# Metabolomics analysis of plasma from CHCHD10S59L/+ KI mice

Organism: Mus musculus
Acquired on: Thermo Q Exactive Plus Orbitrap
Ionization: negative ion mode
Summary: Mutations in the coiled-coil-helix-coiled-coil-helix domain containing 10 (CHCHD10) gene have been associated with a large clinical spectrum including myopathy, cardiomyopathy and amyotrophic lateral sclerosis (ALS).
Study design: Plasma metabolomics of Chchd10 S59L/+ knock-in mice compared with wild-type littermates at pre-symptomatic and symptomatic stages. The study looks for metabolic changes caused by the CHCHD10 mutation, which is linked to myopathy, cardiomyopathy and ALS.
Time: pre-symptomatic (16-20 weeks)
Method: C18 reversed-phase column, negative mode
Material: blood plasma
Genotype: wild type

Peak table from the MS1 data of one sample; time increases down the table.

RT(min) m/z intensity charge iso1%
10.52 118.926 3.5e5 - -
10.52 197.118 1.6e5 - -
10.52 285.084 1.3e5 - -
10.52 289.166 2.8e5 - -
10.52 300.182 1.4e5 - -
10.53 301.039 2.2e5 - -
10.53 261.171 8.0e5 1 15
10.53 325.166 1.8e5 - -
10.53 329.159 1.7e5 - -
10.53 411.251 1.4e5 - -
10.54 266.989 2.1e5 - -
10.55 364.136 2.3e5 - -
10.55 432.123 1.4e5 - -
10.55 360.240 1.3e5 - -
10.56 273.171 1.3e5 - -
10.56 117.918 6.4e5 - -
10.56 421.187 1.9e5 1 20
10.57 213.113 5.6e5 1 14
10.57 257.140 4.2e5 1 15
10.57 272.151 4.2e5 1 18
10.58 271.156 2.8e5 - -
10.58 225.113 1.5e5 - -
10.59 386.230 7.4e5 - -
10.59 119.034 5.2e5 - -
10.59 441.171 3.0e5 1 41
10.59 146.960 6.4e5 - -
10.59 128.949 4.9e5 - -
10.59 403.198 2.5e5 - -
10.59 100.932 1.7e5 - -
10.59 613.320 1.7e5 - -
10.60 117.918 8.3e5 - -
10.60 305.138 3.8e5 1 22
10.60 503.214 2.6e5 1 31
10.60 413.267 2.4e5 1 22
10.60 259.119 1.9e5 - -
10.60 453.191 1.9e5 - -
10.60 750.307 1.3e5 - -
10.60 273.135 3.9e5 - -
10.60 682.320 3.7e5 1 31
10.60 589.390 2.1e5 - -
10.60 114.989 1.5e5 - -
10.60 257.103 1.4e5 - -
10.61 118.926 4.0e5 - -
10.61 239.078 2.4e5 - -
10.61 114.933 6.9e5 - -
10.61 159.102 4.9e5 - -
10.61 387.234 1.6e5 - -
10.62 185.081 1.6e5 - -
10.62 317.161 1.5e5 - -
10.62 84.989 2.3e5 - -
10.62 104.953 2.3e5 - -
10.62 313.166 1.9e5 - -
10.63 132.941 3.0e5 - -
10.63 610.301 2.0e5 - -
10.63 208.061 1.8e5 - -
10.63 388.235 1.4e5 - -
10.63 407.217 4.8e5 1 27
10.63 475.205 1.6e5 - -
10.64 299.150 3.0e5 1 20
10.64 199.134 1.4e5 - -
10.65 537.221 2.0e5 - -
10.65 612.317 5.2e5 - -
10.65 200.129 4.0e5 1 15
10.65 115.907 1.3e5 - -
10.66 115.932 1.6e5 - -
10.66 207.967 1.3e5 - -
10.67 117.918 6.9e5 - -
10.67 341.245 1.9e5 - -
10.67 259.155 2.4e5 - -
10.68 309.133 7.0e5 1 17
10.69 164.927 5.1e5 - -
10.69 196.134 1.5e5 - -
10.70 377.120 1.8e5 - -
10.70 299.045 1.3e5 - -
10.70 316.213 1.3e5 - -
10.70 225.074 4.2e5 - -
10.70 211.058 3.7e5 - -
10.70 235.074 1.7e5 - -
10.70 146.987 1.5e5 - -
10.70 373.050 1.3e5 - -
10.71 213.982 7.0e5 - -
10.71 305.062 2.3e5 - -
10.71 372.240 5.8e5 - -
10.71 359.172 1.3e5 - -
10.72 448.948 7.4e5 1 13
10.72 348.955 4.2e5 - -
10.73 280.967 4.7e5 - -
10.73 241.106 3.1e5 - -
10.73 241.145 6.7e5 - -
10.75 253.145 2.0e5 - -
10.75 285.171 3.4e5 1 22
10.75 207.102 1.3e5 - -
10.76 299.082 8.7e5 1 14
10.76 117.918 7.0e5 - -
10.76 337.038 3.7e5 - -
10.76 475.230 2.7e5 1 30
10.76 295.070 1.9e5 - -
10.76 360.052 1.5e5 - -
10.76 315.054 1.3e5 - -
10.76 153.128 1.3e5 - -
10.76 373.086 9.3e5 1 14
10.76 197.118 7.4e5 1 16
10.76 453.248 2.8e5 - -
10.76 435.057 2.6e5 - -
10.76 497.212 1.6e5 - -
10.76 509.061 1.4e5 - -
10.76 253.085 1.4e5 - -
10.77 367.069 5.4e5 1 17
10.77 310.203 2.1e5 1 33
10.77 259.192 1.3e5 - -
10.78 271.156 3.8e5 1 16
10.78 441.074 3.5e5 1 18
10.78 503.045 1.7e5 - -
10.78 118.926 3.6e5 - -
10.78 373.243 1.3e5 - -
10.78 370.224 1.2e5 - -
10.79 221.082 2.5e5 - -
10.80 117.918 6.6e5 - -
10.81 245.140 2.7e5 - -
10.82 371.256 3.7e5 1 20
10.82 287.151 7.7e5 1 15
10.83 117.918 6.6e5 - -
10.83 256.939 2.5e5 - -
10.83 309.133 1.9e5 - -
10.83 353.245 1.5e5 - -
10.83 144.961 1.5e5 - -
10.83 335.149 1.4e5 - -
10.83 313.166 5.0e5 1 20
10.83 389.032 3.5e5 - -
10.83 258.936 1.6e5 - -
10.83 278.107 1.4e5 - -
10.84 145.050 6.5e5 - -
10.84 256.192 5.7e5 1 19
10.84 118.926 3.8e5 - -
10.84 188.951 3.7e5 1 8
10.85 361.203 2.1e5 - -
10.85 314.198 1.3e5 - -
10.85 339.182 1.3e5 - -
10.86 190.948 2.5e5 - -
10.86 333.136 3.9e5 - -
10.86 417.214 2.6e5 1 24
10.86 267.122 2.1e5 - -
10.86 285.182 2.2e5 - -
10.87 273.135 1.4e5 - -
10.87 331.177 1.9e5 - -
10.88 117.918 7.3e5 - -
10.88 259.155 2.3e5 - -
10.89 146.960 5.6e5 - -
10.89 118.926 3.4e5 - -
10.89 180.102 1.2e5 - -
10.90 303.182 1.7e5 - -
10.90 262.145 1.4e5 - -
10.91 201.149 8.7e5 1 11
10.91 117.918 6.9e5 - -
10.91 118.926 3.5e5 - -
10.91 269.138 2.4e5 - -
10.91 272.187 1.5e5 - -
10.92 183.138 3.0e5 1 13
10.92 317.099 1.7e5 1 26
10.92 249.111 5.1e5 1 16
10.92 469.202 1.9e5 1 39
10.92 255.124 1.9e5 1 18
10.93 243.124 1.7e5 - -
10.93 193.087 3.8e5 - -
10.94 117.918 7.1e5 - -
10.94 391.214 1.3e5 - -
10.94 349.003 4.0e5 1 20
10.95 319.153 4.1e5 1 19
10.95 177.091 3.6e5 1 18
10.95 213.113 3.1e5 1 14
10.95 514.127 2.6e5 - -
10.95 394.116 1.4e5 - -
10.95 332.146 1.3e5 - -
10.95 302.132 1.2e5 - -
10.95 264.159 7.4e5 - -
10.95 145.050 7.3e5 - -
10.95 342.102 5.4e5 1 20
10.95 300.135 4.1e5 - -
10.95 225.150 2.3e5 - -
10.96 498.356 2.5e5 1 36
10.96 540.366 1.6e5 - -
10.96 371.105 1.5e5 1 29
10.96 446.139 6.1e5 1 23
10.96 372.135 5.5e5 1 18
10.96 507.342 2.2e5 1 49
10.96 278.153 1.8e5 - -
10.96 368.123 1.6e5 - -
10.97 119.034 5.4e5 - -
10.97 440.122 3.8e5 - -
10.97 326.129 2.7e5 1 15
10.97 508.110 2.0e5 1 24
10.98 146.960 4.8e5 - -
10.98 118.926 3.7e5 - -
10.98 267.144 1.9e5 - -
10.98 117.918 7.7e5 - -
10.98 309.133 2.9e5 - -
10.98 59.984 1.2e5 - -
10.99 201.022 2.6e5 - -
10.99 329.245 1.3e5 - -
10.99 250.076 1.6e5 - -
